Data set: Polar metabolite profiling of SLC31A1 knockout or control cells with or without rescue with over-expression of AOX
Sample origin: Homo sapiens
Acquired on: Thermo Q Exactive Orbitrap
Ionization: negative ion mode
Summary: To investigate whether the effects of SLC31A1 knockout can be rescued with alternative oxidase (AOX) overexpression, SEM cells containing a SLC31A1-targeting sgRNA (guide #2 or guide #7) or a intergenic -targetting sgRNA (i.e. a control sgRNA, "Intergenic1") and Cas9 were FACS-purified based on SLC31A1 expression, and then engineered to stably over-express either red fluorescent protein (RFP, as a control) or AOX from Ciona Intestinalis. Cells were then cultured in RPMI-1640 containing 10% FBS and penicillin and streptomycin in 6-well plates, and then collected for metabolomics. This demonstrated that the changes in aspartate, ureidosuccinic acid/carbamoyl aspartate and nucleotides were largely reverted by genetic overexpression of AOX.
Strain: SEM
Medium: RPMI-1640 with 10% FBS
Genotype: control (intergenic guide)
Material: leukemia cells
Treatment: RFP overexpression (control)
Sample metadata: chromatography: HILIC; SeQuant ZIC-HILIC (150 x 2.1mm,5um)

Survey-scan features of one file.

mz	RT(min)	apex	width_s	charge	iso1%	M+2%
231.015	11.70	2.5e5	19	-	-	-
347.026	11.70	2.5e5	12	1	20	-
391.033	11.70	2.3e5	26	1	16	-
123.009	11.70	2.2e5	57	-	-	-
512.095	11.70	1.8e5	10	-	-	-
272.041	11.70	1.3e5	12	-	-	-
426.098	11.70	1.2e5	9	-	-	-
197.911	11.70	1.2e5	6	-	-	-
495.080	11.70	1.2e5	10	-	-	-
304.982	11.70	1.0e5	5	-	-	-
171.067	11.70	8.9e4	15	-	-	-
199.025	11.70	8.8e4	6	-	-	-
390.037	11.70	8.0e4	20	-	-	-
513.091	11.72	6.5e5	11	-	-	-
213.982	11.72	1.5e6	21	1	9	-
217.036	11.72	5.8e5	17	-	-	-
124.017	11.72	4.4e5	12	-	-	-
365.037	11.72	3.5e5	13	1	18	-
308.979	11.72	2.3e5	24	-	-	-
142.015	11.72	1.9e5	26	-	-	-
511.075	11.72	1.8e5	10	-	-	-
350.042	11.72	1.5e5	12	-	-	-
261.025	11.72	1.5e5	20	-	-	-
390.982	11.72	1.4e5	32	-	-	-
174.041	11.72	9.7e4	15	-	-	-
216.909	11.72	9.4e4	8	-	-	-
463.004	11.72	7.6e4	5	-	-	-
124.040	11.72	7.5e4	11	-	-	-
122.991	11.75	9.0e5	18	-	-	-
87.009	11.75	7.2e5	14	-	-	-
125.024	11.75	3.4e5	20	-	-	-
312.008	11.75	1.9e5	44	-	-	-
365.073	11.75	1.6e5	44	1	27	-
320.063	11.75	1.5e5	19	-	-	-
504.931	11.75	1.3e5	17	-	-	-
153.945	11.75	1.3e5	6	-	-	-
514.095	11.75	1.1e5	12	-	-	-
139.004	11.75	8.4e4	21	-	-	-
170.010	11.75	8.4e4	9	-	-	-
539.984	11.75	8.3e4	8	-	-	-
173.082	11.75	7.8e4	11	-	-	-
351.038	11.77	6.7e5	15	1	15	-
482.962	11.77	4.4e5	14	1	13	3
439.054	11.77	3.5e5	13	-	-	-
449.076	11.77	3.0e5	18	-	-	-
318.047	11.77	2.9e5	33	-	-	-
233.031	11.77	2.2e5	19	-	-	-
251.962	11.77	1.6e5	6	-	-	-
215.978	11.77	1.0e5	11	-	-	-
438.058	11.77	9.7e4	14	-	-	-
87.045	11.77	8.7e4	54	-	-	-
215.020	11.77	8.7e4	6	-	-	-
338.045	11.77	8.1e4	14	-	-	-
169.087	11.77	8.0e4	6	-	-	-
460.901	11.77	8.0e4	15	-	-	-
153.989	11.80	5.1e5	18	-	-	-
197.912	11.80	3.4e5	6	-	-	-
463.987	11.80	1.3e5	10	-	-	-
172.026	11.80	1.1e5	20	-	-	-
78.959	11.80	1.1e5	11	-	-	-
198.018	11.80	1.0e5	6	-	-	-
110.000	11.80	9.1e4	6	-	-	-
123.994	11.80	8.9e4	8	-	-	-
491.105	11.80	8.8e4	65	-	-	-
123.057	11.80	7.6e4	11	-	-	-
443.021	11.82	3.2e5	14	1	21	-
197.968	11.82	2.1e5	8	-	-	-
137.036	11.82	1.8e5	369	-	-	-
362.052	11.82	1.4e5	11	-	-	-
121.041	11.82	1.0e5	8	-	-	-
290.968	11.82	9.7e4	9	-	-	-
245.050	11.82	8.5e4	6	-	-	-
336.064	11.82	8.2e4	18	-	-	-
389.986	11.82	7.6e4	6	-	-	-
91.022	11.85	4.9e5	286	-	-	-
168.984	11.85	3.2e5	17	-	-	-
96.004	11.85	2.3e5	15	-	-	-
305.064	11.85	1.3e5	12	-	-	-
161.036	11.85	1.3e5	34	-	-	-
413.095	11.85	8.6e4	12	-	-	-
449.094	11.85	8.6e4	9	-	-	-
322.981	11.85	8.1e4	8	-	-	-
110.991	11.87	9.8e5	15	-	-	-
244.046	11.87	4.8e5	12	-	-	-
197.909	11.87	4.5e5	6	-	-	-
107.991	11.87	3.8e5	18	-	-	-
98.490	11.87	3.0e5	11	-	-	-
294.994	11.87	2.1e5	5	-	-	-
126.986	11.87	1.6e5	17	-	-	-
145.051	11.87	1.4e5	69	-	-	-
201.041	11.87	1.3e5	43	-	-	-
153.977	11.87	1.1e5	12	-	-	-
124.987	11.87	8.9e4	8	-	-	-
221.030	11.87	8.7e4	9	-	-	-
361.041	11.87	8.6e4	5	-	-	-
335.052	11.87	8.5e4	6	-	-	-
344.979	11.87	8.2e4	5	-	-	-
379.070	11.87	8.2e4	8	-	-	-
483.079	11.87	8.1e4	5	-	-	-
223.028	11.87	7.3e4	8	-	-	-
448.078	11.89	9.2e4	23	-	-	-
377.053	11.89	7.7e4	6	-	-	-
136.994	11.90	1.6e6	14	-	-	-
197.995	11.90	1.3e6	17	-	-	-
197.977	11.90	1.3e6	14	-	-	-
151.994	11.90	1.1e6	11	-	-	-
125.007	11.90	1.0e6	12	-	-	-
135.986	11.90	9.3e5	15	-	-	-
197.974	11.90	6.8e5	11	-	-	-
198.060	11.90	6.1e5	12	-	-	-
139.994	11.90	4.0e5	9	-	-	-
138.986	11.90	3.5e5	18	-	-	-
212.990	11.90	2.7e5	18	-	-	-
351.058	11.90	2.5e5	15	-	-	-
124.998	11.90	1.8e5	12	-	-	-
229.977	11.90	1.8e5	8	-	-	-
229.959	11.90	1.5e5	11	-	-	-
471.100	11.90	1.5e5	34	1	10	-
458.903	11.90	1.4e5	9	-	-	-
309.965	11.90	1.3e5	16	1	8	-
507.100	11.90	1.2e5	15	-	-	-
300.037	11.90	1.2e5	13	-	-	-
463.075	11.90	1.1e5	8	-	-	-
112.012	11.90	1.0e5	52	-	-	-
182.994	11.90	9.6e4	21	-	-	-
310.989	11.90	8.4e4	14	-	-	-
280.983	11.90	8.4e4	6	-	-	-
249.025	11.90	7.8e4	5	-	-	-
527.090	11.90	7.8e4	6	-	-	-
625.111	11.90	7.6e4	31	-	-	-
553.106	11.90	7.5e4	37	-	-	-
418.963	11.90	7.1e4	15	-	-	-
527.069	11.90	7.1e4	8	-	-	-
207.015	11.93	1.4e6	11	1	8	-
124.994	11.93	5.2e5	17	-	-	-
112.988	11.93	3.2e5	11	-	-	-
219.969	11.93	2.9e5	23	-	-	-
364.992	11.93	2.4e5	3	-	-	-
379.033	11.93	2.0e5	4	-	-	-
167.989	11.93	1.6e5	15	-	-	-
164.018	11.93	1.4e5	20	-	-	-
123.986	11.93	1.3e5	11	-	-	-
307.989	11.93	1.2e5	5	-	-	-
150.002	11.93	1.1e5	60	-	-	-
397.965	11.93	9.9e4	5	-	-	-
121.041	11.93	9.7e4	26	-	-	-
419.085	11.93	9.4e4	17	-	-	-
408.087	11.93	9.2e4	5	-	-	-
233.155	11.93	7.6e4	5	-	-	-
353.073	11.93	7.3e4	8	-	-	-
243.015	11.93	7.1e4	9	-	-	-
235.027	11.95	7.2e4	8	-	-	-
333.047	11.95	1.5e6	27	-	-	-
197.978	11.95	1.4e6	8	-	-	-
421.063	11.95	5.1e5	14	1	18	-
153.946	11.95	3.7e5	15	-	-	-
454.093	11.95	2.0e5	29	-	-	-
583.117	11.95	1.9e5	12	-	-	-
475.073	11.95	8.3e4	5	-	-	-
153.019	11.95	7.8e4	122	-	-	-
226.018	11.98	6.2e5	40	-	-	-
338.990	11.98	3.5e5	18	-	-	-
157.014	11.98	1.3e5	11	-	-	-
171.030	11.98	8.7e4	55	-	-	-
153.984	11.98	8.2e4	8	-	-	-
171.067	11.98	8.0e4	8	-	-	-
223.029	11.98	7.4e4	6	-	-	-
359.026	12.00	5.1e5	18	1	18	-
212.003	12.00	4.7e5	103	-	-	-
321.047	12.00	4.1e5	29	-	-	-
469.084	12.00	2.6e5	23	-	-	-
177.029	12.00	1.5e5	64	-	-	-
237.125	12.00	1.2e5	14	-	-	-
453.089	12.03	7.3e5	80	-	-	-
247.010	12.03	5.5e5	12	1	12	-
604.071	12.03	1.3e5	9	1	15	-
101.061	12.03	8.4e4	342	-	-	-
185.009	12.05	1.7e5	21	-	-	-
497.079	12.05	1.1e5	75	-	-	-
481.085	12.05	8.1e4	11	-	-	-
87.009	12.08	5.6e5	5	-	-	-
126.020	12.08	1.3e5	283	-	-	-
357.047	12.08	9.9e4	31	1	34	-
78.959	12.08	9.6e4	31	-	-	-
84.009	12.08	7.4e4	11	-	-	-
539.126	12.08	7.1e4	13	1	16	-
335.063	12.10	4.6e5	78	-	-	-
257.982	12.10	4.5e5	5	-	-	-
197.913	12.10	2.0e5	11	-	-	-
136.033	12.10	1.6e5	8	-	-	-
153.946	12.10	1.4e5	8	-	-	-
198.063	12.10	1.4e5	8	-	-	-
171.103	12.10	1.2e5	355	-	-	-
170.995	12.10	1.2e5	43	-	-	-
251.470	12.10	1.1e5	11	-	-	-
274.057	12.10	1.1e5	14	-	-	-
123.057	12.10	8.2e4	102	-	-	-
200.998	12.13	1.7e5	349	-	-	-
140.035	12.13	1.2e5	341	-	-	-
174.013	12.13	1.1e5	18	-	-	-
